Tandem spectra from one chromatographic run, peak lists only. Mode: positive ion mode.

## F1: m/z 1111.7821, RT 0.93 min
878.160; 92 | 895.920; 32 | 913.436; 13 | 926.611; 15 | 1096.178; 16 | 1111.783; 100

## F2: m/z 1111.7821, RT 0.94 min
109.101; 83 | 474.775; 25 | 620.085; 32 | 655.387; 29 | 829.035; 30 | 829.465; 36 | 933.054; 47 | 1051.300; 44 | 1057.894; 37 | 1111.775; 100

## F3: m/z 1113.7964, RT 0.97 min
169.028; 20 | 553.136; 10 | 1034.434; 16 | 1069.216; 2 | 1113.796; 100

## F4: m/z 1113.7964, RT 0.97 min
438.216; 12 | 710.276; 25 | 774.791; 28 | 857.949; 14 | 871.735; 11 | 959.257; 13 | 990.765; 12 | 990.859; 42 | 1069.530; 57 | 1113.797; 100

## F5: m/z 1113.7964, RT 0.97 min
80.949; 9 | 165.164; 23 | 270.279; 13 | 307.242; 12 | 1113.798; 100

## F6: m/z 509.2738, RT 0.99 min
93.032; 23 | 145.049; 20 | 270.277; 63 | 279.228; 18 | 330.839; 25 | 393.204; 20 | 411.334; 16 | 429.170; 100 | 430.171; 19 | 509.273; 64

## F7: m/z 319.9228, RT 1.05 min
70.980; 11 | 118.881; 25 | 120.878; 43 | 155.983; 30 | 181.991; 69 | 182.999; 100 | 210.992; 23 | 211.997; 11 | 259.901; 24 | 261.901; 14

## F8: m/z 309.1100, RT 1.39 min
97.063; 13 | 97.100; 7 | 124.086; 19 | 142.938; 100 | 200.121; 5 | 203.141; 7 | 266.158; 7 | 277.958; 18 | 293.153; 7 | 309.111; 5

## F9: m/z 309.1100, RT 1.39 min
58.066; 100 | 81.069; 48 | 82.063; 50 | 117.068; 18 | 142.066; 19 | 174.149; 40 | 195.114; 17 | 211.148; 15 | 251.179; 10

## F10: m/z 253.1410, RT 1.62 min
60.079; 31 | 71.085; 82 | 101.040; 70 | 122.880; 53 | 147.118; 47 | 149.845; 54 | 173.134; 27 | 184.864; 41 | 216.826; 84 | 253.143; 100

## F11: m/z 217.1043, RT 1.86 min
55.934; 95 | 67.054; 52 | 67.933; 54 | 70.064; 100 | 74.931; 93 | 84.959; 93 | 86.006; 56 | 124.075; 41 | 153.066; 33 | 164.117; 36

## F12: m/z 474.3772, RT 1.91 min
89.060; 43 | 104.106; 80 | 133.084; 100 | 134.089; 18 | 153.095; 20 | 177.110; 33 | 375.130; 20 | 398.864; 26 | 459.278; 30 | 474.379; 66

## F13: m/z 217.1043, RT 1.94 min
73.945; 57 | 79.054; 36 | 135.075; 28 | 142.912; 59 | 161.059; 73 | 177.137; 27 | 185.860; 32 | 198.929; 100 | 200.198; 61 | 217.103; 43

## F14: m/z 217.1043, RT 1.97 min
86.032; 59 | 97.931; 55 | 113.905; 94 | 127.863; 61 | 158.023; 100 | 160.090; 67 | 175.099; 74 | 176.117; 60 | 177.087; 65 | 217.103; 55

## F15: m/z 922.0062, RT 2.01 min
73.009; 14 | 202.045; 9 | 210.963; 9 | 453.941; 15 | 545.951; 10 | 550.292; 11 | 677.982; 37 | 678.989; 13 | 789.989; 65 | 922.006; 100

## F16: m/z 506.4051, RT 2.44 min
75.046; 3 | 104.106; 40 | 110.105; 13 | 221.141; 2 | 374.014; 3 | 379.784; 13 | 393.793; 14 | 430.169; 5 | 491.300; 7 | 506.403; 100

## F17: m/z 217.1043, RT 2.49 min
56.964; 86 | 91.052; 88 | 110.059; 28 | 111.891; 100 | 118.037; 37 | 119.061; 60 | 131.084; 52 | 155.058; 42 | 173.100; 59 | 174.103; 56

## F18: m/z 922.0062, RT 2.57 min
229.921; 11 | 257.949; 14 | 270.277; 12 | 379.026; 8 | 433.935; 18 | 491.941; 12 | 565.962; 13 | 677.981; 8 | 789.991; 45 | 922.011; 100

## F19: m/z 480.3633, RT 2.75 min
60.082; 18 | 104.108; 30 | 184.074; 15 | 270.279; 16 | 340.288; 13 | 377.301; 99 | 378.303; 24 | 393.296; 100 | 394.300; 49 | 480.365; 87

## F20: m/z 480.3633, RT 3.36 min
100.113; 5 | 104.106; 100 | 105.111; 4 | 124.997; 5 | 181.024; 6 | 270.279; 23 | 377.302; 3 | 393.298; 28 | 394.300; 21 | 480.361; 29

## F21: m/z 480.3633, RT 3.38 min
104.106; 100 | 105.111; 7 | 140.068; 10 | 184.073; 17 | 270.279; 39 | 341.289; 6 | 377.302; 8 | 393.297; 61 | 421.290; 7 | 480.363; 32

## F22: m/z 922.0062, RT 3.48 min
177.981; 14 | 229.921; 10 | 454.929; 18 | 565.967; 19 | 657.963; 21 | 673.688; 11 | 677.970; 12 | 789.990; 30 | 790.995; 18 | 922.005; 100

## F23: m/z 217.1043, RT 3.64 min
51.022; 58 | 53.037; 71 | 55.933; 19 | 56.965; 100 | 68.983; 5 | 94.064; 37 | 95.028; 20 | 115.054; 56 | 132.064; 26 | 162.089; 19

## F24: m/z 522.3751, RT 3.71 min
75.033; 21 | 270.259; 12 | 343.192; 11 | 419.314; 25 | 420.313; 26 | 421.317; 9 | 435.308; 41 | 436.314; 13 | 437.314; 11 | 522.377; 100

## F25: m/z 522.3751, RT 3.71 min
85.064; 13 | 166.060; 64 | 185.074; 49 | 222.149; 8 | 279.820; 12 | 354.046; 28 | 435.308; 100 | 436.318; 15 | 441.803; 13 | 503.022; 13

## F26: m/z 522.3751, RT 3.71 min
67.053; 89 | 73.028; 32 | 119.083; 100 | 138.126; 73 | 171.059; 62 | 171.094; 3 | 277.803; 12 | 359.808; 23

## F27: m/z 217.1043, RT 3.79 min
64.970; 95 | 84.961; 64 | 90.974; 80 | 113.906; 24 | 119.059; 35 | 124.086; 37 | 136.086; 32 | 163.085; 21 | 187.121; 66 | 191.097; 100

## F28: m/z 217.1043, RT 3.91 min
84.959; 58 | 111.890; 40 | 113.906; 53 | 134.072; 52 | 136.085; 48 | 142.911; 100 | 146.068; 40 | 150.100; 45 | 190.825; 23 | 202.115; 30

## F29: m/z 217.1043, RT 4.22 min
93.045; 75 | 96.928; 100 | 117.958; 73 | 136.920; 43 | 147.920; 82 | 162.111; 53 | 178.105; 55 | 200.200; 78 | 202.131; 58 | 217.108; 72

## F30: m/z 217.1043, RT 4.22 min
55.937; 5 | 80.048; 50 | 91.028; 43 | 97.009; 100 | 102.940; 45 | 111.895; 45 | 115.051; 11 | 131.074; 52 | 132.906; 39

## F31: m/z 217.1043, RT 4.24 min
55.934; 63 | 56.048; 100 | 91.055; 76 | 106.857; 8 | 119.969; 5 | 156.867; 28 | 158.095; 82

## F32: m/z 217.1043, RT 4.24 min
56.964; 96 | 57.935; 40 | 66.029; 19 | 67.028; 97 | 68.037; 100 | 78.043; 24 | 91.055; 95 | 95.037; 78 | 96.069; 23 | 172.073; 28

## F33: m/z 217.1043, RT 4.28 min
60.985; 84 | 63.022; 75 | 67.030; 85 | 77.004; 100 | 104.013; 72 | 186.051; 17

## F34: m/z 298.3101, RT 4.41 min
72.078; 8 | 84.081; 33 | 85.078; 7 | 145.099; 5 | 208.890; 5 | 240.264; 2 | 258.140; 5 | 259.167; 3 | 265.194; 3 | 298.307; 100

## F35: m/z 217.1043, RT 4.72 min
55.933; 46 | 57.941; 67 | 128.872; 26 | 128.941; 40 | 148.110; 37 | 150.101; 55 | 151.103; 28 | 168.956; 39 | 172.115; 44 | 217.104; 100

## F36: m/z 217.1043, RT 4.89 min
77.037; 56 | 113.907; 25 | 121.077; 18 | 134.072; 61 | 136.087; 18 | 150.046; 65 | 166.115; 100 | 172.087; 25 | 201.119; 80 | 202.108; 26

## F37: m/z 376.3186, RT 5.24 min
81.068; 3 | 101.079; 17 | 239.147; 10 | 277.868; 13 | 289.197; 3 | 303.150; 5 | 310.184; 10 | 321.200; 15 | 334.119; 1 | 376.318; 100

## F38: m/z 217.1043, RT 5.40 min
68.027; 100 | 69.033; 38 | 70.980; 52 | 94.063; 96 | 102.090; 41 | 107.072; 53 | 111.893; 57 | 135.091; 45 | 147.042; 34 | 159.092; 40

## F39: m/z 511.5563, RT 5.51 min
58.065; 63 | 71.084; 36 | 102.091; 57 | 125.000; 41 | 185.042; 38 | 256.201; 43 | 270.279; 100 | 298.308; 97 | 299.314; 40 | 401.390; 43

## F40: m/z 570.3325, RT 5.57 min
73.064; 75 | 86.103; 70 | 146.093; 95 | 155.107; 70 | 219.116; 72 | 223.148; 74 | 332.170; 71 | 371.231; 100 | 554.328; 75 | 556.334; 75

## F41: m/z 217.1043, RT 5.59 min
69.072; 50 | 93.044; 32 | 135.068; 41 | 150.100; 20 | 160.085; 47 | 178.157; 55 | 178.956; 37 | 200.113; 53 | 202.122; 32 | 217.102; 100

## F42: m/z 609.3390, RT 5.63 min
84.081; 11 | 123.115; 9 | 166.089; 12 | 227.102; 6 | 273.164; 4 | 279.924; 5 | 481.293; 4 | 518.527; 11 | 566.736; 5 | 609.339; 100

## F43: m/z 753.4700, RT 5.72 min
105.068; 4 | 184.074; 4 | 330.212; 3 | 355.240; 3 | 425.283; 5 | 431.238; 4 | 607.988; 5 | 637.381; 13 | 638.390; 8 | 753.470; 100

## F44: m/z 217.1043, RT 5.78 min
92.049; 57 | 108.071; 55 | 118.041; 32 | 133.064; 35 | 136.062; 86 | 142.062; 47 | 174.108; 83 | 176.115; 32 | 176.141; 60 | 217.106; 100

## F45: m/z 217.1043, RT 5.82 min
105.032; 43 | 132.971; 55 | 158.027; 21 | 163.095; 25 | 174.186; 18 | 175.108; 32 | 176.132; 21 | 178.097; 26 | 186.067; 43 | 217.103; 100

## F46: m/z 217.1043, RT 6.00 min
51.022; 60 | 77.037; 65 | 90.045; 100

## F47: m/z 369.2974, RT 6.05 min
74.047; 92 | 94.073; 87 | 116.069; 78 | 176.837; 63 | 184.032; 92 | 185.046; 73 | 186.048; 57 | 283.290; 65 | 294.050; 98 | 328.300; 100

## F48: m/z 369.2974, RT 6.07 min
70.064; 13 | 73.047; 100 | 161.036; 21 | 194.058; 18 | 237.129; 10 | 262.074; 25 | 266.997; 18 | 271.182; 25 | 294.046; 9 | 324.326; 11

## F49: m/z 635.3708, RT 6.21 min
83.086; 1 | 270.843; 1 | 275.186; 4 | 276.183; 1 | 391.190; 1 | 481.271; 10 | 482.273; 3 | 543.306; 1 | 545.310; 1 | 635.372; 100

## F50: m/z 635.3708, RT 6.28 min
245.176; 4 | 271.278; 4 | 275.179; 3 | 296.191; 4 | 481.269; 11 | 481.299; 4 | 482.285; 3 | 497.419; 3 | 544.310; 3 | 635.370; 100

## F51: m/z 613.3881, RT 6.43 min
113.096; 21 | 151.111; 21 | 155.106; 100 | 173.096; 20 | 179.105; 21 | 221.134; 21 | 279.176; 22 | 443.256; 23 | 595.381; 21 | 613.390; 27

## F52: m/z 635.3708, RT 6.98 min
58.066; 100 | 83.046; 48 | 95.084; 99 | 109.088; 55 | 133.098; 53 | 146.116; 52 | 147.080; 98 | 148.087; 65 | 260.989; 55 | 337.022; 70

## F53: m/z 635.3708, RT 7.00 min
88.074; 3 | 117.016; 3 | 138.089; 2 | 161.078; 3 | 184.068; 3 | 397.248; 3 | 481.273; 8 | 525.172; 4 | 581.239; 4 | 635.368; 100

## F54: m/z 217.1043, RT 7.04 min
81.043; 49 | 91.030; 37 | 95.060; 43 | 100.953; 96 | 109.074; 37 | 115.053; 72 | 130.080; 44 | 134.070; 100 | 149.081; 52 | 161.096; 45

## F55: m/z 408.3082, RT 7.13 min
67.002; 10 | 81.019; 100 | 94.026; 34 | 150.087; 17 | 164.104; 12 | 179.124; 12 | 192.134; 12 | 221.173; 13 | 250.176; 52 | 266.169; 17

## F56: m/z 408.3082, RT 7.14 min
57.069; 70 | 67.001; 4 | 67.053; 100 | 184.029; 45 | 199.097; 51 | 236.078; 55 | 395.342; 76

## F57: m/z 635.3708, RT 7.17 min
109.099; 3 | 317.244; 3 | 389.206; 2 | 392.234; 2 | 481.269; 13 | 482.276; 8 | 545.320; 3 | 581.245; 6 | 582.260; 3 | 635.369; 100

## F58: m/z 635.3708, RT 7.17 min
98.984; 19 | 99.079; 18 | 337.023; 26 | 393.088; 24 | 481.270; 97 | 482.278; 32 | 525.178; 39 | 543.304; 28 | 545.319; 37 | 635.368; 100

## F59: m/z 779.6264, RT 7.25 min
104.106; 4 | 184.073; 100 | 779.625; 25

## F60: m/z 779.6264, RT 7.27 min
86.097; 8 | 104.105; 6 | 184.073; 100 | 185.074; 6 | 306.946; 5 | 596.557; 4 | 779.626; 47

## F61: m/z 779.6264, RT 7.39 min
104.106; 4 | 124.998; 3 | 184.073; 100 | 185.072; 4 | 274.179; 4 | 779.624; 35

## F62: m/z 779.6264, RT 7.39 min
60.081; 4 | 86.096; 11 | 184.073; 100 | 185.076; 18

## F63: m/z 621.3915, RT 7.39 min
122.033; 1 | 177.087; 2 | 191.093; 1 | 191.140; 1 | 192.174; 1 | 312.165; 1 | 467.293; 1 | 529.329; 3 | 530.332; 1 | 621.392; 100

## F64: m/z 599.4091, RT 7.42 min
95.085; 19 | 97.064; 27 | 113.096; 100 | 114.100; 14 | 137.095; 7 | 152.113; 6 | 155.106; 22 | 156.110; 8 | 264.267; 6 | 283.144; 6

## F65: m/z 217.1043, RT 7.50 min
57.071; 97 | 84.054; 49 | 100.075; 92 | 111.082; 64 | 121.103; 100 | 134.072; 42 | 137.093; 81 | 149.105; 72 | 176.118; 100 | 205.122; 48

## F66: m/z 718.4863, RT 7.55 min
112.014; 1 | 718.487; 100

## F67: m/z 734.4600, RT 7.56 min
57.071; 4 | 123.106; 3 | 177.114; 3 | 184.072; 6 | 227.199; 3 | 359.261; 3 | 437.195; 3 | 597.512; 3 | 719.568; 3 | 734.459; 100

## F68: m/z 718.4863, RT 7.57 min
184.073; 1 | 306.243; 1 | 597.514; 1 | 718.487; 100

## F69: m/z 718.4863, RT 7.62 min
71.085; 9 | 184.073; 37 | 203.138; 6 | 270.278; 12 | 297.284; 7 | 422.292; 7 | 497.806; 4 | 591.415; 6 | 710.999; 4 | 718.486; 100

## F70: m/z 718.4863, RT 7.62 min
59.049; 16 | 60.055; 13 | 89.058; 14 | 184.073; 25 | 184.821; 11 | 202.045; 8 | 238.074; 8 | 288.153; 9 | 478.277; 9 | 718.486; 100

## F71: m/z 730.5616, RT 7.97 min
79.053; 1 | 100.113; 1 | 184.076; 2 | 185.074; 1 | 236.147; 1 | 428.341; 1 | 446.343; 1 | 502.355; 1 | 659.489; 1 | 730.562; 100

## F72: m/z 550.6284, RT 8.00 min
85.101; 4 | 184.072; 2 | 197.131; 4 | 233.023; 3 | 235.221; 2 | 245.148; 4 | 313.177; 2 | 473.190; 3 | 535.305; 3 | 550.627; 100

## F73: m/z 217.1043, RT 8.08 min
67.037; 86 | 83.059; 30 | 93.072; 58 | 96.087; 100 | 123.101; 51 | 136.091; 53 | 147.067; 47 | 159.094; 48 | 163.120; 82 | 204.133; 43

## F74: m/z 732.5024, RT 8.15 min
173.091; 1 | 184.073; 4 | 359.255; 2 | 482.260; 1 | 552.415; 1 | 647.788; 1 | 652.417; 1 | 687.114; 1 | 725.502; 1 | 732.502; 100

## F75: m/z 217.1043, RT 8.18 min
89.079; 100 | 116.048; 15 | 135.120; 52 | 162.102; 77 | 176.119; 13 | 177.089; 83 | 200.122; 58 | 202.098; 39 | 202.132; 47 | 217.104; 77

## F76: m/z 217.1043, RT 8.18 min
79.054; 61 | 91.040; 100 | 108.089; 39 | 118.049; 64 | 120.084; 17 | 132.083; 10 | 148.092; 42 | 153.067; 67 | 175.104; 34 | 203.107; 15

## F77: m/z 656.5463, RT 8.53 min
105.068; 1 | 123.116; 1 | 184.071; 1 | 221.152; 2 | 289.212; 1 | 309.274; 2 | 377.322; 1 | 446.349; 2 | 516.472; 2 | 656.544; 100

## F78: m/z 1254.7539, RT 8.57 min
190.080; 1 | 946.650; 1 | 1254.754; 100

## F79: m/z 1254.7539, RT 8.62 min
1092.697; 1 | 1254.755; 100

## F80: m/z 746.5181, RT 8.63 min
95.009; 1 | 104.107; 1 | 175.146; 1 | 184.073; 4 | 305.198; 1 | 320.249; 1 | 334.265; 1 | 360.259; 1 | 601.561; 1 | 746.518; 100

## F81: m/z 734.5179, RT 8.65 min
134.057; 1 | 183.119; 1 | 184.073; 4 | 267.207; 1 | 359.257; 1 | 373.231; 1 | 537.847; 1 | 597.521; 1 | 734.517; 100

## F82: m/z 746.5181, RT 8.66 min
109.027; 1 | 184.073; 8 | 359.254; 2 | 390.271; 1 | 409.231; 2 | 478.274; 2 | 562.484; 1 | 687.404; 1 | 729.549; 1 | 746.518; 100

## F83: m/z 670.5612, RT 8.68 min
83.086; 1 | 97.101; 2 | 184.071; 2 | 300.288; 2 | 365.309; 2 | 428.333; 1 | 437.168; 2 | 490.454; 1 | 532.476; 1 | 670.560; 100

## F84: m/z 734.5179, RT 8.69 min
104.107; 4 | 131.068; 2 | 177.110; 2 | 184.072; 7 | 270.273; 2 | 295.298; 2 | 359.256; 4 | 360.261; 2 | 597.524; 3 | 734.518; 100

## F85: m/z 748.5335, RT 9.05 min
115.079; 2 | 184.073; 2 | 359.256; 4 | 362.274; 1 | 392.293; 3 | 494.302; 1 | 594.291; 1 | 689.417; 2 | 690.406; 1 | 748.533; 100

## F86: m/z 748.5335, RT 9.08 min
60.055; 4 | 126.100; 2 | 184.073; 2 | 359.258; 8 | 390.273; 2 | 392.291; 5 | 565.419; 4 | 692.492; 3 | 696.360; 2 | 748.532; 100

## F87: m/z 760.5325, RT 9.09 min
98.983; 1 | 103.073; 2 | 104.106; 3 | 131.068; 1 | 184.073; 14 | 185.074; 1 | 513.325; 1 | 580.387; 1 | 685.282; 1 | 760.533; 100

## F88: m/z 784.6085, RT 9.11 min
71.084; 1 | 117.069; 1 | 169.132; 1 | 184.074; 13 | 242.218; 1 | 302.696; 1 | 383.280; 1 | 658.374; 1 | 712.575; 1 | 784.609; 100

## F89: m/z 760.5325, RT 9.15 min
100.111; 3 | 184.073; 71 | 185.076; 7 | 186.080; 3 | 338.841; 4 | 701.507; 3 | 760.531; 100

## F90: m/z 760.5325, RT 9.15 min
55.053; 3 | 60.080; 4 | 86.095; 4 | 104.107; 13 | 149.095; 3 | 184.073; 100 | 185.075; 5 | 522.377; 3 | 760.533; 40

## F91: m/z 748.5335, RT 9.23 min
123.116; 3 | 184.072; 8 | 211.201; 5 | 359.261; 6 | 360.257; 3 | 392.289; 7 | 393.287; 5 | 494.304; 3 | 609.524; 3 | 748.531; 100

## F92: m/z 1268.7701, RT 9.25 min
173.078; 6 | 253.101; 4 | 267.176; 4 | 365.100; 4 | 587.538; 2 | 874.556; 2 | 960.660; 6 | 961.662; 5 | 1106.713; 9 | 1268.767; 100

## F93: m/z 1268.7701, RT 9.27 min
330.192; 5 | 355.062; 3 | 446.358; 2 | 530.891; 8 | 810.461; 2 | 857.684; 2 | 1106.706; 3 | 1185.998; 4 | 1201.880; 5 | 1268.768; 100

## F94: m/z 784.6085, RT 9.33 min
107.086; 4 | 184.071; 21 | 185.075; 4 | 200.122; 4 | 367.287; 7 | 551.355; 4 | 642.322; 5 | 740.198; 3 | 743.483; 3 | 784.609; 100

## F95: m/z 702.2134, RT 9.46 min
73.046; 100 | 207.031; 26 | 223.062; 26 | 266.999; 38 | 281.050; 49 | 282.052; 17 | 341.018; 62 | 342.017; 17 | 355.069; 45 | 356.071; 32

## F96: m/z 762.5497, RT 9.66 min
117.089; 1 | 126.028; 1 | 185.078; 1 | 623.621; 1 | 717.230; 1 | 760.601; 1 | 762.550; 100

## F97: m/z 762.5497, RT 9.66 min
107.084; 2 | 112.048; 3 | 157.046; 2 | 202.043; 3 | 293.207; 2 | 334.271; 6 | 335.271; 2 | 566.367; 3 | 744.530; 1 | 762.550; 100

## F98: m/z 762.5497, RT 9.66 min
83.086; 39 | 95.009; 18 | 113.020; 87 | 184.073; 39 | 185.041; 19 | 334.271; 86 | 335.275; 46 | 345.217; 17 | 583.488; 20 | 762.550; 100

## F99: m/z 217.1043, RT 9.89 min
77.038; 97 | 115.053; 100 | 115.092; 3 | 118.060; 96

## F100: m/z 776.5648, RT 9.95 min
184.072; 1 | 258.251; 1 | 348.292; 1 | 494.303; 2 | 776.565; 100

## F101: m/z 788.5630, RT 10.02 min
285.074; 2 | 326.203; 2 | 374.177; 5 | 534.129; 4 | 536.371; 5 | 675.402; 3 | 747.471; 2 | 771.594; 3 | 788.567; 100

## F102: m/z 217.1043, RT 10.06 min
54.035; 22 | 77.037; 100 | 148.088; 13 | 201.144; 27

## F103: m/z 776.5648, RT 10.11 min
281.051; 9 | 297.084; 9 | 355.068; 17 | 356.068; 8 | 371.101; 49 | 372.101; 13 | 373.100; 17 | 429.089; 11 | 445.121; 14 | 776.564; 100

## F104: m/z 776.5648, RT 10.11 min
73.046; 49 | 266.999; 32 | 281.051; 26 | 282.051; 16 | 341.018; 36 | 342.020; 16 | 355.068; 42 | 356.071; 33 | 357.068; 18 | 776.564; 100

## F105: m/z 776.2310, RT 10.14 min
223.063; 26 | 281.049; 24 | 297.083; 24 | 355.068; 30 | 371.102; 100 | 372.102; 40 | 429.089; 28 | 445.119; 21 | 446.123; 22 | 519.137; 23

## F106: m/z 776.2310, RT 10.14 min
73.047; 60 | 74.048; 14 | 147.065; 25 | 223.063; 33 | 266.998; 44 | 281.051; 69 | 341.015; 43 | 343.014; 17 | 355.069; 100 | 356.067; 22

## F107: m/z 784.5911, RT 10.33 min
171.099; 3 | 183.062; 12 | 318.290; 1 | 320.159; 5 | 512.406; 4 | 627.393; 3 | 649.439; 2 | 784.589; 100

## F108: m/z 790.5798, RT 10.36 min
146.103; 3 | 157.133; 4 | 162.135; 5 | 185.041; 3 | 233.225; 4 | 342.117; 3 | 404.313; 4 | 407.335; 2 | 493.416; 3 | 790.581; 100

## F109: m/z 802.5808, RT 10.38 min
112.048; 2 | 113.021; 1 | 688.413; 2 | 788.101; 2 | 802.579; 100

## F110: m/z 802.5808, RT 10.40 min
84.018; 4 | 123.027; 2 | 125.096; 2 | 376.315; 2 | 377.322; 2 | 406.298; 3 | 431.384; 2 | 613.529; 2 | 757.480; 1 | 802.579; 100

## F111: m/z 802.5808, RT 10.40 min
84.018; 16 | 95.009; 17 | 113.021; 27 | 157.046; 23 | 185.040; 24 | 376.318; 24 | 377.323; 17 | 492.293; 22 | 608.417; 25 | 802.579; 100

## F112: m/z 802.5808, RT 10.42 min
458.144; 1 | 634.454; 1 | 793.061; 1 | 802.580; 100

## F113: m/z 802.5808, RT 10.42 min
57.069; 2 | 79.015; 4 | 110.019; 5 | 125.039; 6 | 376.315; 7 | 377.322; 8 | 399.272; 3 | 449.362; 3 | 484.249; 3 | 802.580; 100

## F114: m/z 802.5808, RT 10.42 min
84.017; 65 | 113.021; 82 | 126.029; 71 | 139.058; 50 | 185.040; 100 | 251.148; 46 | 376.319; 80 | 377.329; 49 | 446.359; 57 | 802.576; 83

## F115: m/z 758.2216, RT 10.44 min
221.085; 28 | 281.051; 100 | 282.049; 28 | 283.046; 29 | 341.019; 42 | 355.068; 50 | 429.090; 44 | 430.089; 30 | 503.107; 79 | 758.216; 56

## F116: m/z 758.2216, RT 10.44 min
73.046; 54 | 147.065; 92 | 207.033; 22 | 221.084; 81 | 222.083; 21 | 281.051; 100 | 282.053; 30 | 326.966; 27 | 341.018; 43 | 415.034; 26

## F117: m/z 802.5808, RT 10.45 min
202.043; 5 | 210.229; 8 | 307.764; 4 | 376.319; 6 | 377.326; 7 | 431.196; 3 | 573.348; 2 | 626.414; 6 | 777.455; 7 | 802.581; 100

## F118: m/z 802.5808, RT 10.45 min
57.070; 33 | 66.008; 30 | 121.100; 34 | 185.041; 100 | 281.100; 16 | 296.112; 12 | 392.316; 11 | 493.298; 12 | 520.293; 21 | 802.577; 40

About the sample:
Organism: Tunicata
MS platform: 6545 Q-TOF LC/MS
Preparation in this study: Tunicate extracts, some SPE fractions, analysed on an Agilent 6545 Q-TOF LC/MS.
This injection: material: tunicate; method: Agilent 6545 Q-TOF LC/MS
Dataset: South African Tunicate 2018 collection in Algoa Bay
